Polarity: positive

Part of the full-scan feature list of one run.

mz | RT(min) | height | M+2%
411.927 | 0.72 | 6.4e1 | -
657.857 | 0.72 | 6.4e1 | -
672.830 | 0.72 | 5.5e1 | -
133.004 | 0.72 | 5.4e1 | -
670.830 | 0.72 | 5.4e1 | -
110.317 | 0.72 | 5.1e1 | -
644.865 | 0.72 | 4.6e1 | -
298.946 | 0.72 | 3.8e1 | -
312.925 | 0.73 | 1.4e2 | -
656.865 | 0.73 | 9.9e1 | -
414.886 | 0.73 | 8.2e1 | -
428.901 | 0.73 | 8.2e1 | -
269.953 | 0.73 | 7.1e1 | -
541.886 | 0.73 | 6.6e1 | -
314.927 | 0.73 | 4.8e1 | -
313.925 | 0.73 | 4.5e1 | -
132.139 | 0.74 | 5.3e1 | -
209.017 | 0.77 | 1.3e2 | -
374.814 | 0.79 | 1.5e2 | -
294.853 | 0.79 | 1.4e2 | -
291.859 | 0.79 | 1.2e2 | -
670.617 | 0.80 | 1.3e2 | -
114.107 | 0.80 | 1.2e2 | -
446.763 | 0.84 | 9.6e1 | -
184.080 | 0.84 | 9.4e1 | -
105.116 | 0.85 | 1.2e2 | -
270.207 | 0.85 | 5.9e1 | -
104.361 | 0.85 | 1.1e2 | -
310.833 | 0.85 | 9.8e1 | -
120.070 | 0.85 | 4.3e1 | -
214.065 | 0.86 | 1.2e2 | -
102.059 | 0.86 | 6.2e1 | -
263.096 | 0.89 | 5.0e1 | -
264.027 | 0.92 | 5.1e1 | -
462.190 | 0.92 | 4.4e1 | -
490.183 | 0.93 | 1.5e2 | -
256.088 | 0.93 | 1.3e2 | -
837.130 | 0.93 | 1.2e2 | -
489.197 | 0.93 | 9.4e1 | -
124.046 | 0.93 | 8.0e1 | -
652.227 | 0.93 | 7.4e1 | -
522.207 | 0.93 | 7.2e1 | -
770.131 | 0.93 | 6.2e1 | -
196.052 | 0.93 | 5.0e1 | -
786.086 | 0.94 | 1.5e2 | -
448.169 | 0.94 | 1.4e2 | -
145.055 | 0.94 | 1.4e2 | -
1150.197 | 0.94 | 1.0e2 | -
396.054 | 0.94 | 8.0e1 | -
133.065 | 0.94 | 5.5e1 | -
157.019 | 0.94 | 4.5e1 | -
808.078 | 0.95 | 1.6e2 | -
310.103 | 0.95 | 1.5e2 | -
810.085 | 0.95 | 6.3e1 | -
143.039 | 0.95 | 4.5e1 | -
115.044 | 0.95 | 4.5e1 | -
517.011 | 0.96 | 1.3e2 | -
495.018 | 0.96 | 7.6e1 | -
564.170 | 0.96 | 5.0e1 | -
467.967 | 0.96 | 9.8e1 | -
130.090 | 0.96 | 7.7e1 | -
264.031 | 0.96 | 5.0e1 | -
601.897 | 0.96 | 4.1e1 | -
277.038 | 0.97 | 1.1e2 | -
460.202 | 0.98 | 5.4e1 | -
118.090 | 0.99 | 1.4e2 | -
435.965 | 1.01 | 4.1e1 | -
230.996 | 1.01 | 7.9e1 | -
318.043 | 1.02 | 5.6e1 | -
189.046 | 1.02 | 4.1e1 | -
318.048 | 1.04 | 5.4e1 | -
147.079 | 1.08 | 4.9e1 | -
346.052 | 1.11 | 4.9e1 | -
381.079 | 1.12 | 6.1e1 | -
543.134 | 1.13 | 5.9e1 | -
310.094 | 1.15 | 1.5e2 | -
346.054 | 1.15 | 5.9e1 | -
179.055 | 1.16 | 1.1e2 | 7
340.088 | 1.16 | 4.9e1 | -
735.090 | 1.16 | 4.8e1 | -
443.979 | 1.17 | 3.9e1 | -
233.063 | 1.18 | 4.6e1 | -
141.023 | 1.21 | 4.8e1 | -
229.959 | 1.21 | 3.9e1 | -
124.043 | 1.22 | 5.2e1 | -
256.088 | 1.23 | 6.9e1 | -
130.055 | 1.26 | 3.9e1 | -
118.947 | 1.28 | 3.9e1 | -
337.096 | 1.29 | 4.2e1 | -
277.036 | 1.30 | 1.4e2 | -
115.043 | 1.31 | 4.3e1 | -
179.052 | 1.33 | 8.4e1 | -
158.011 | 1.34 | 4.0e1 | -
128.956 | 1.36 | 4.1e1 | -
277.039 | 1.37 | 9.7e1 | -
387.954 | 1.39 | 4.3e1 | -
443.973 | 1.39 | 4.2e1 | -
133.037 | 1.41 | 7.3e1 | -
150.063 | 1.42 | 1.3e2 | -
340.089 | 1.44 | 9.3e1 | -
162.026 | 1.44 | 9.1e1 | -
615.176 | 1.45 | 8.9e1 | -
362.013 | 1.45 | 4.3e1 | -
233.067 | 1.45 | 1.4e2 | -
340.086 | 1.45 | 1.1e2 | -
735.092 | 1.45 | 9.9e1 | -
1005.215 | 1.45 | 7.8e1 | 31
308.600 | 1.45 | 5.3e1 | -
974.202 | 1.45 | 4.8e1 | -
1004.211 | 1.46 | 1.6e2 | 42
664.117 | 1.46 | 9.8e1 | -
251.076 | 1.46 | 7.2e1 | -
697.136 | 1.46 | 7.1e1 | -
751.052 | 1.46 | 6.6e1 | 43
311.104 | 1.46 | 5.8e1 | -
750.042 | 1.46 | 5.7e1 | -
158.007 | 1.47 | 4.2e1 | -
482.108 | 1.49 | 1.3e2 | -
130.037 | 1.49 | 6.5e1 | -
443.979 | 1.55 | 9.0e1 | -
196.053 | 1.56 | 3.8e1 | -
118.036 | 1.60 | 1.1e2 | -
334.014 | 1.61 | 6.3e1 | -
318.047 | 1.61 | 5.6e1 | -
333.001 | 1.62 | 8.3e1 | -
427.990 | 1.62 | 5.0e1 | -
310.102 | 1.63 | 1.6e2 | -
386.943 | 1.63 | 7.3e1 | -
445.973 | 1.63 | 6.0e1 | -
443.975 | 1.64 | 1.3e2 | -
348.056 | 1.64 | 1.3e2 | -
390.057 | 1.64 | 4.3e1 | -
314.957 | 1.65 | 4.7e1 | -
735.049 | 1.65 | 4.3e1 | -
444.973 | 1.65 | 4.3e1 | -
148.048 | 1.66 | 1.7e2 | -
130.043 | 1.66 | 1.7e2 | -
387.950 | 1.66 | 9.2e1 | -
363.012 | 1.66 | 8.6e1 | -
803.047 | 1.66 | 4.1e1 | -
292.091 | 1.67 | 1.4e2 | -
211.970 | 1.67 | 1.2e2 | 20
326.974 | 1.67 | 9.0e1 | -
357.988 | 1.67 | 4.8e1 | -
294.105 | 1.67 | 4.5e1 | -
256.969 | 1.68 | 5.1e1 | -
228.973 | 1.69 | 9.6e1 | -
298.016 | 1.69 | 3.9e1 | -
358.152 | 1.76 | 9.8e1 | -
158.006 | 1.76 | 5.5e1 | -
141.964 | 1.77 | 1.5e2 | -
128.955 | 1.78 | 5.0e1 | -
130.054 | 1.79 | 5.4e1 | -
270.103 | 1.80 | 5.5e1 | -
186.965 | 1.82 | 4.5e1 | -
471.121 | 1.84 | 6.4e1 | -
424.085 | 1.84 | 8.3e1 | -
257.006 | 1.84 | 5.0e1 | -
470.112 | 1.85 | 1.2e2 | -
145.055 | 1.85 | 3.9e1 | -
346.057 | 1.86 | 5.7e1 | -
482.111 | 1.86 | 4.5e1 | -
165.060 | 1.88 | 1.5e2 | -
484.118 | 1.88 | 1.2e2 | -
308.090 | 1.88 | 1.2e2 | -
312.136 | 1.88 | 7.1e1 | -
355.082 | 1.88 | 6.6e1 | -
136.080 | 1.89 | 8.6e1 | -
166.077 | 1.90 | 6.7e1 | -
328.129 | 1.90 | 4.7e1 | -
241.159 | 1.92 | 3.9e1 | -
138.096 | 2.00 | 6.2e1 | -
473.218 | 2.01 | 5.3e1 | -
116.075 | 2.03 | 8.7e1 | -
164.079 | 2.04 | 1.3e2 | -
148.056 | 2.04 | 6.5e1 | -
180.073 | 2.05 | 4.7e1 | -
128.956 | 2.09 | 6.4e1 | -
158.008 | 2.10 | 8.5e1 | -
186.963 | 2.10 | 5.5e1 | -
130.013 | 2.10 | 4.0e1 | -
113.968 | 2.11 | 1.4e2 | -
130.972 | 2.12 | 9.3e1 | -
158.967 | 2.17 | 1.7e2 | -
342.145 | 2.17 | 9.0e1 | -
124.043 | 2.18 | 1.4e2 | -
721.065 | 2.21 | 1.5e2 | -
590.030 | 2.21 | 1.2e2 | -
332.061 | 2.22 | 1.4e2 | -
1064.161 | 2.22 | 8.1e1 | -
771.131 | 2.22 | 5.9e1 | -
316.088 | 2.22 | 4.5e1 | -
456.157 | 2.22 | 4.4e1 | -
478.053 | 2.22 | 4.1e1 | -
1174.078 | 2.22 | 3.8e1 | -
1144.104 | 2.22 | 1.1e2 | 43
1467.153 | 2.22 | 9.8e1 | -
1093.108 | 2.22 | 8.8e1 | -
1224.154 | 2.22 | 6.2e1 | -
1786.299 | 2.22 | 5.4e1 | -
1546.124 | 2.22 | 5.3e1 | -
1495.198 | 2.22 | 5.3e1 | -
1517.155 | 2.22 | 4.5e1 | 70
1437.198 | 2.22 | 4.4e1 | -
1866.265 | 2.22 | 4.3e1 | -
1549.124 | 2.22 | 4.1e1 | -
479.068 | 2.22 | 3.9e1 | -
764.131 | 2.22 | 3.8e1 | -
132.333 | 2.23 | 1.7e2 | -
689.102 | 2.23 | 1.5e2 | -
1413.242 | 2.23 | 1.3e2 | 54
132.385 | 2.23 | 1.0e2 | -
931.050 | 2.23 | 9.9e1 | -
1493.195 | 2.23 | 9.5e1 | -
145.055 | 2.23 | 7.9e1 | -
587.194 | 2.23 | 7.5e1 | -
962.235 | 2.23 | 7.4e1 | -
1466.154 | 2.23 | 5.5e1 | -
1788.281 | 2.23 | 5.2e1 | -
412.014 | 2.23 | 4.8e1 | -
851.102 | 2.24 | 6.2e1 | -
276.096 | 2.24 | 4.0e1 | -
316.006 | 2.25 | 1.7e2 | -
722.064 | 2.25 | 5.4e1 | -
478.058 | 2.25 | 4.3e1 | -
691.107 | 2.26 | 1.5e2 | 28
348.026 | 2.27 | 1.7e2 | -
318.065 | 2.27 | 9.8e1 | -
349.025 | 2.27 | 4.3e1 | -
426.978 | 2.27 | 6.0e1 | -
286.148 | 2.32 | 5.1e1 | -
540.142 | 2.34 | 1.1e2 | -
130.015 | 2.34 | 4.7e1 | -
386.136 | 2.35 | 5.7e1 | -
146.066 | 2.36 | 1.4e2 | -
128.955 | 2.38 | 6.9e1 | -
180.072 | 2.38 | 1.1e2 | -
209.049 | 2.39 | 1.7e2 | -
164.076 | 2.42 | 1.4e2 | -
128.957 | 2.42 | 6.0e1 | -
211.084 | 2.42 | 5.0e1 | -
358.003 | 2.44 | 7.3e1 | -
125.026 | 2.44 | 8.0e1 | -
322.118 | 2.44 | 5.2e1 | -
359.012 | 2.44 | 4.9e1 | -
247.134 | 2.46 | 5.4e1 | -
102.017 | 2.46 | 4.1e1 | -
385.116 | 2.51 | 4.3e1 | -
127.043 | 2.52 | 1.1e2 | -
327.053 | 2.52 | 6.8e1 | -
342.011 | 2.52 | 6.1e1 | -
313.057 | 2.52 | 4.5e1 | -
109.032 | 2.52 | 4.2e1 | -
311.079 | 2.53 | 8.5e1 | -
241.056 | 2.55 | 6.2e1 | -
167.096 | 2.56 | 1.2e2 | -
141.964 | 2.56 | 1.2e2 | -
236.138 | 2.57 | 1.3e2 | -
186.963 | 2.57 | 6.6e1 | -
111.023 | 2.60 | 4.4e1 | -
158.008 | 2.61 | 9.3e1 | -
130.013 | 2.61 | 4.9e1 | -
158.086 | 2.63 | 1.6e2 | -
371.007 | 2.63 | 9.3e1 | -
370.001 | 2.64 | 1.4e2 | -
358.094 | 2.64 | 1.1e2 | -
155.038 | 2.64 | 8.3e1 | -
341.048 | 2.64 | 4.9e1 | -
342.124 | 2.64 | 4.6e1 | -
137.029 | 2.64 | 4.4e1 | -
178.095 | 2.67 | 1.7e2 | -
161.068 | 2.67 | 1.4e2 | -
194.088 | 2.68 | 7.7e1 | -
220.124 | 2.70 | 1.4e2 | -
282.981 | 2.73 | 6.9e1 | -
182.978 | 2.73 | 4.2e1 | -
113.968 | 2.77 | 1.5e2 | -
534.023 | 2.82 | 1.2e2 | -
453.060 | 2.82 | 9.9e1 | -
174.974 | 2.82 | 4.9e1 | -
130.015 | 2.86 | 4.6e1 | -
319.134 | 2.88 | 4.6e1 | -
192.148 | 2.90 | 1.3e2 | -
332.082 | 2.90 | 7.3e1 | -
361.034 | 2.91 | 1.5e2 | -
362.037 | 2.91 | 6.9e1 | -
441.997 | 2.92 | 7.9e1 | -
102.019 | 2.93 | 3.9e1 | -
186.961 | 2.99 | 7.4e1 | -
342.109 | 3.06 | 1.5e2 | -
475.978 | 3.06 | 1.4e2 | -
324.101 | 3.06 | 1.4e2 | -
446.019 | 3.06 | 1.1e2 | -
298.106 | 3.06 | 9.3e1 | -
162.046 | 3.06 | 8.3e1 | -
313.928 | 3.06 | 5.3e1 | -
180.057 | 3.07 | 1.5e2 | -
132.053 | 3.07 | 4.4e1 | -
196.053 | 3.07 | 4.2e1 | -
160.084 | 3.08 | 5.7e1 | -
158.008 | 3.10 | 1.0e2 | -
128.956 | 3.10 | 7.5e1 | -
392.152 | 3.11 | 1.1e2 | -
117.093 | 3.15 | 4.6e1 | -
379.074 | 3.15 | 4.0e1 | -
250.154 | 3.15 | 8.4e1 | -
111.023 | 3.16 | 4.9e1 | -
413.146 | 3.20 | 5.9e1 | -
205.103 | 3.23 | 1.8e2 | -
130.972 | 3.29 | 1.0e2 | -
102.016 | 3.30 | 4.4e1 | -
504.993 | 3.32 | 1.1e2 | -
950.033 | 3.32 | 7.9e1 | -
401.106 | 3.32 | 6.8e1 | -
449.070 | 3.33 | 9.0e1 | -
987.220 | 3.33 | 8.2e1 | -
753.080 | 3.33 | 8.0e1 | -
368.106 | 3.33 | 7.7e1 | -
239.056 | 3.33 | 7.7e1 | -
996.098 | 3.33 | 6.8e1 | -
336.117 | 3.33 | 6.4e1 | -
352.095 | 3.33 | 4.9e1 | -
184.120 | 3.34 | 1.3e2 | -
203.136 | 3.34 | 1.1e2 | -
942.173 | 3.34 | 1.0e2 | -
623.179 | 3.34 | 7.9e1 | -
185.129 | 3.34 | 7.1e1 | -
1041.138 | 3.34 | 6.0e1 | -
367.098 | 3.34 | 5.7e1 | -
573.159 | 3.34 | 4.7e1 | -
467.075 | 3.35 | 1.5e2 | -
204.126 | 3.35 | 5.3e1 | -
128.957 | 3.39 | 4.7e1 | -
354.003 | 3.40 | 5.1e1 | -
440.047 | 3.43 | 9.0e1 | -
111.022 | 3.43 | 5.5e1 | -
369.123 | 3.47 | 6.7e1 | -
310.152 | 3.48 | 5.0e1 | -
154.995 | 3.51 | 3.8e1 | -
113.968 | 3.59 | 1.6e2 | -
141.964 | 3.59 | 1.1e2 | -
128.955 | 3.60 | 7.0e1 | -
186.963 | 3.61 | 7.5e1 | -
539.132 | 3.61 | 6.2e1 | -
369.123 | 3.67 | 8.7e1 | -
410.041 | 3.71 | 4.1e1 | -
490.000 | 3.72 | 6.7e1 | -
491.993 | 3.72 | 3.9e1 | -
433.115 | 3.73 | 1.7e2 | -
397.032 | 3.73 | 1.3e2 | -
477.994 | 3.73 | 1.2e2 | -
356.124 | 3.73 | 1.2e2 | -
440.150 | 3.73 | 1.1e2 | -
344.122 | 3.73 | 9.3e1 | -
372.119 | 3.73 | 4.9e1 | -
368.076 | 3.73 | 4.7e1 | -
595.164 | 3.74 | 1.7e2 | -
364.127 | 3.74 | 1.6e2 | -
480.004 | 3.74 | 4.5e1 | -
422.135 | 3.74 | 4.4e1 | -
404.159 | 3.81 | 1.7e2 | -
673.123 | 3.81 | 1.4e2 | -
425.086 | 3.81 | 1.4e2 | -
236.137 | 3.81 | 5.6e1 | -
418.169 | 3.81 | 5.0e1 | -
328.036 | 3.81 | 4.6e1 | -
411.091 | 3.82 | 1.7e2 | -
387.128 | 3.82 | 1.6e2 | -
487.055 | 3.82 | 1.5e2 | -
790.271 | 3.82 | 1.5e2 | -
226.086 | 3.82 | 1.5e2 | -
409.113 | 3.82 | 1.2e2 | -
233.092 | 3.82 | 9.5e1 | -
175.045 | 3.82 | 7.9e1 | -
174.975 | 3.82 | 6.0e1 | -
414.086 | 3.82 | 5.4e1 | -
773.237 | 3.82 | 4.9e1 | -
919.116 | 3.84 | 1.7e2 | -
403.120 | 3.84 | 5.3e1 | -
382.101 | 3.85 | 6.3e1 | -
381.116 | 3.85 | 4.7e1 | -
479.086 | 3.85 | 4.2e1 | -
452.034 | 3.86 | 1.1e2 | -
877.191 | 3.86 | 8.4e1 | -
308.118 | 3.86 | 7.9e1 | -
423.085 | 3.86 | 7.5e1 | -
319.150 | 3.86 | 6.8e1 | -
269.066 | 3.86 | 4.8e1 | -
177.083 | 3.86 | 4.1e1 | -
128.958 | 3.90 | 6.9e1 | -
154.995 | 3.91 | 4.3e1 | -
425.090 | 3.96 | 9.3e1 | -
441.049 | 3.96 | 7.2e1 | -
411.091 | 3.96 | 6.5e1 | -
386.123 | 3.96 | 5.9e1 | -
440.043 | 3.97 | 1.3e2 | -
409.113 | 3.97 | 8.3e1 | -
418.177 | 3.97 | 7.7e1 | -
530.218 | 3.98 | 5.6e1 | -
538.192 | 3.99 | 7.5e1 | -
